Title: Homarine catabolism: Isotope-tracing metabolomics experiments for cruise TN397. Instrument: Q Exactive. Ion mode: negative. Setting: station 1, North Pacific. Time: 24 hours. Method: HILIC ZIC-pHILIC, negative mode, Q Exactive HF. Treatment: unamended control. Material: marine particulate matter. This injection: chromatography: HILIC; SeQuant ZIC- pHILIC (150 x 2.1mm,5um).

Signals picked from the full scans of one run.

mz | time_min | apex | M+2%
238.8699 | 15.94 | 4.1e4 | -
61.1152 | 16.01 | 2.0e5 | -
214.0803 | 16.01 | 8.2e4 | -
61.0269 | 16.01 | 7.3e4 | -
116.0244 | 16.02 | 6.4e4 | -
112.0142 | 16.07 | 4.2e4 | -
107.0352 | 16.09 | 4.1e5 | -
132.0558 | 16.09 | 2.5e5 | -
61.9967 | 16.12 | 3.8e5 | -
99.9246 | 16.15 | 4.0e4 | -
61.0012 | 16.16 | 2.6e5 | -
61.0039 | 16.16 | 6.9e4 | -
132.9833 | 16.20 | 3.4e5 | -
213.0739 | 16.20 | 8.9e4 | -
88.0029 | 16.32 | 1.4e5 | -
107.0352 | 16.40 | 2.5e5 | -
214.0812 | 16.42 | 8.7e4 | -
145.0510 | 16.42 | 8.2e4 | -
211.9117 | 16.42 | 5.6e4 | -
150.9586 | 16.42 | 4.1e4 | -
148.0508 | 16.43 | 8.9e4 | -
252.9210 | 16.45 | 4.8e4 | -
61.0270 | 16.47 | 8.1e4 | -
103.0389 | 16.48 | 4.3e4 | -
208.9496 | 16.51 | 4.0e4 | -
61.0013 | 16.54 | 2.7e5 | -
172.9573 | 16.59 | 4.4e4 | -
114.9330 | 16.61 | 5.4e4 | -
61.0431 | 16.61 | 4.9e4 | -
61.0174 | 16.62 | 2.9e5 | -
96.9572 | 16.62 | 4.5e4 | -
161.0826 | 16.64 | 4.6e4 | -
164.9388 | 16.69 | 4.4e4 | -
193.0727 | 16.69 | 4.3e4 | -
66.0085 | 16.70 | 2.7e5 | -
111.0189 | 16.70 | 1.3e5 | -
67.0289 | 16.70 | 1.2e5 | -
135.0303 | 16.70 | 6.9e4 | -
104.0243 | 16.70 | 6.2e4 | -
79.0290 | 16.70 | 5.9e4 | -
174.0780 | 16.70 | 4.6e4 | -
116.0343 | 16.70 | 4.4e4 | -
136.0507 | 16.72 | 4.1e5 | -
148.0508 | 16.72 | 3.9e5 | -
82.0287 | 16.72 | 3.7e5 | -
121.0509 | 16.72 | 3.4e5 | -
120.0557 | 16.72 | 3.3e5 | -
123.0554 | 16.72 | 3.3e5 | -
118.0400 | 16.72 | 3.2e5 | -
81.0446 | 16.72 | 3.1e5 | -
130.0401 | 16.72 | 3.0e5 | -
163.0617 | 16.72 | 3.0e5 | -
95.0240 | 16.72 | 2.9e5 | -
90.0086 | 16.72 | 2.9e5 | -
150.0664 | 16.72 | 2.9e5 | -
133.0510 | 16.72 | 2.8e5 | -
110.0349 | 16.72 | 2.8e5 | -
134.0350 | 16.72 | 2.7e5 | -
107.0240 | 16.72 | 2.5e5 | -
159.0668 | 16.72 | 2.3e5 | -
97.0396 | 16.72 | 2.3e5 | -
93.0083 | 16.72 | 2.2e5 | -
157.0512 | 16.72 | 2.2e5 | -
108.0192 | 16.72 | 1.9e5 | -
65.9974 | 16.72 | 1.9e5 | -
175.0619 | 16.72 | 1.8e5 | -
121.0397 | 16.72 | 1.7e5 | -
138.0664 | 16.72 | 1.6e5 | -
147.0668 | 16.72 | 1.5e5 | -
162.0665 | 16.72 | 1.5e5 | -
186.0779 | 16.72 | 1.4e5 | -
94.0287 | 16.72 | 1.4e5 | -
125.0346 | 16.72 | 1.3e5 | -
149.0461 | 16.72 | 1.3e5 | -
61.0359 | 16.72 | 1.3e5 | -
189.0778 | 16.72 | 1.3e5 | -
89.0134 | 16.72 | 1.2e5 | -
84.0192 | 16.72 | 1.2e5 | -
116.0244 | 16.72 | 1.2e5 | -
177.0777 | 16.72 | 1.2e5 | -
144.0558 | 16.72 | 1.1e5 | -
113.0346 | 16.72 | 1.1e5 | -
140.9647 | 16.72 | 1.0e5 | -
173.0826 | 16.72 | 9.7e4 | -
135.0555 | 16.72 | 9.6e4 | -
76.0028 | 16.72 | 9.3e4 | -
146.0351 | 16.72 | 8.9e4 | -
161.0461 | 16.72 | 8.8e4 | -
134.0714 | 16.72 | 8.6e4 | -
152.0458 | 16.72 | 8.5e4 | -
139.0504 | 16.72 | 8.5e4 | -
61.0270 | 16.72 | 8.2e4 | -
201.0778 | 16.72 | 8.1e4 | -
172.0623 | 16.72 | 8.0e4 | -
108.0557 | 16.72 | 7.7e4 | -
216.0888 | 16.72 | 7.5e4 | -
98.0349 | 16.72 | 7.5e4 | -
123.0190 | 16.72 | 7.2e4 | -
166.0615 | 16.72 | 6.9e4 | -
173.0461 | 16.72 | 6.9e4 | -
198.0780 | 16.72 | 6.5e4 | -
164.0823 | 16.72 | 6.5e4 | -
151.0618 | 16.72 | 5.9e4 | -
135.0667 | 16.72 | 5.6e4 | -
126.0299 | 16.72 | 5.3e4 | -
95.0603 | 16.72 | 5.1e4 | -
136.8907 | 16.72 | 4.8e4 | -
154.0614 | 16.72 | 4.3e4 | -
199.0734 | 16.72 | 4.1e4 | -
61.0174 | 16.73 | 3.3e5 | -
124.0506 | 16.73 | 2.8e5 | -
96.0556 | 16.73 | 1.1e5 | -
140.0456 | 16.73 | 8.5e4 | -
94.0036 | 16.73 | 7.2e4 | -
120.0193 | 16.73 | 6.7e4 | -
164.0458 | 16.73 | 6.2e4 | -
150.0300 | 16.73 | 6.2e4 | -
119.0605 | 16.73 | 5.7e4 | -
165.0403 | 16.73 | 4.3e4 | -
101.0233 | 16.75 | 1.4e5 | -
213.0737 | 16.75 | 1.1e5 | -
102.0549 | 16.75 | 5.5e4 | -
237.1242 | 16.75 | 4.1e4 | -
117.9276 | 16.76 | 1.2e5 | -
112.0142 | 16.76 | 4.6e4 | -
76.9868 | 16.78 | 2.9e5 | -
69.0082 | 16.78 | 1.4e5 | -
187.0620 | 16.78 | 8.6e4 | -
72.9919 | 16.78 | 6.8e4 | -
100.0029 | 16.78 | 5.5e4 | -
122.0349 | 16.79 | 2.9e5 | -
110.0237 | 16.79 | 5.8e4 | -
68.0242 | 16.79 | 4.6e4 | -
61.0011 | 16.82 | 3.2e5 | -
157.0113 | 16.82 | 5.8e4 | -
94.9558 | 16.82 | 4.1e4 | -
61.0270 | 16.87 | 1.1e5 | -
61.0174 | 16.89 | 3.9e5 | -
119.0240 | 16.89 | 1.0e5 | -
198.0782 | 16.89 | 9.1e4 | -
202.0731 | 16.89 | 8.7e4 | -
151.0505 | 16.89 | 5.8e4 | -
178.0616 | 16.89 | 5.3e4 | -
115.0292 | 16.89 | 5.0e4 | -
194.9055 | 16.92 | 1.4e5 | -
73.0157 | 16.92 | 5.9e4 | -
208.9496 | 16.92 | 4.9e4 | -
118.9259 | 16.92 | 4.2e4 | -
134.8937 | 16.93 | 1.2e5 | -
95.9791 | 16.93 | 1.2e5 | -
272.9244 | 16.93 | 5.1e4 | -
84.0272 | 16.93 | 5.1e4 | -
149.9618 | 16.95 | 5.7e4 | -
174.9738 | 16.95 | 4.1e4 | -
214.0807 | 16.96 | 1.1e5 | -
203.0934 | 16.96 | 4.4e4 | -
61.0431 | 16.96 | 4.3e4 | -
97.0396 | 17.03 | 2.4e5 | -
65.9974 | 17.03 | 1.4e5 | -
137.0347 | 17.03 | 1.0e5 | -
166.0615 | 17.03 | 5.4e4 | -
122.0349 | 17.04 | 3.0e5 | -
111.0553 | 17.04 | 2.1e5 | -
92.0495 | 17.04 | 1.3e5 | -
161.0825 | 17.04 | 4.7e4 | -
115.0026 | 17.04 | 4.6e4 | -
154.0614 | 17.04 | 4.2e4 | -
95.0603 | 17.04 | 4.0e4 | -
76.9868 | 17.06 | 1.6e5 | -
88.0029 | 17.06 | 1.2e5 | -
135.0303 | 17.06 | 6.4e4 | -
165.0775 | 17.06 | 5.5e4 | -
117.0448 | 17.06 | 4.6e4 | -
222.9296 | 17.06 | 4.2e4 | -
94.0035 | 17.09 | 5.3e4 | -
116.0343 | 17.09 | 4.4e4 | -
126.0299 | 17.09 | 4.1e4 | -
61.9982 | 17.13 | 9.9e4 | -
99.0440 | 17.13 | 4.3e4 | -
138.0664 | 17.15 | 1.5e5 | -
127.0503 | 17.15 | 8.2e4 | -
61.0268 | 17.15 | 7.4e4 | -
84.0273 | 17.15 | 6.9e4 | -
237.1242 | 17.17 | 4.8e4 | -
199.1700 | 17.18 | 4.4e4 | -
61.1152 | 17.20 | 2.0e5 | -
209.0087 | 17.23 | 1.7e5 | -
214.0806 | 17.23 | 1.0e5 | -
165.0187 | 17.23 | 7.0e4 | -
202.0731 | 17.31 | 5.4e4 | -
133.0590 | 17.31 | 4.1e4 | -
117.0910 | 17.31 | 4.0e4 | -
122.0349 | 17.32 | 2.2e5 | -
164.0823 | 17.34 | 4.4e4 | -
61.0269 | 17.35 | 1.1e5 | -
61.0014 | 17.37 | 2.7e5 | -
120.0193 | 17.37 | 5.3e4 | -
102.9876 | 17.37 | 4.5e4 | -
84.0273 | 17.38 | 5.3e4 | -
135.0302 | 17.38 | 4.5e4 | -
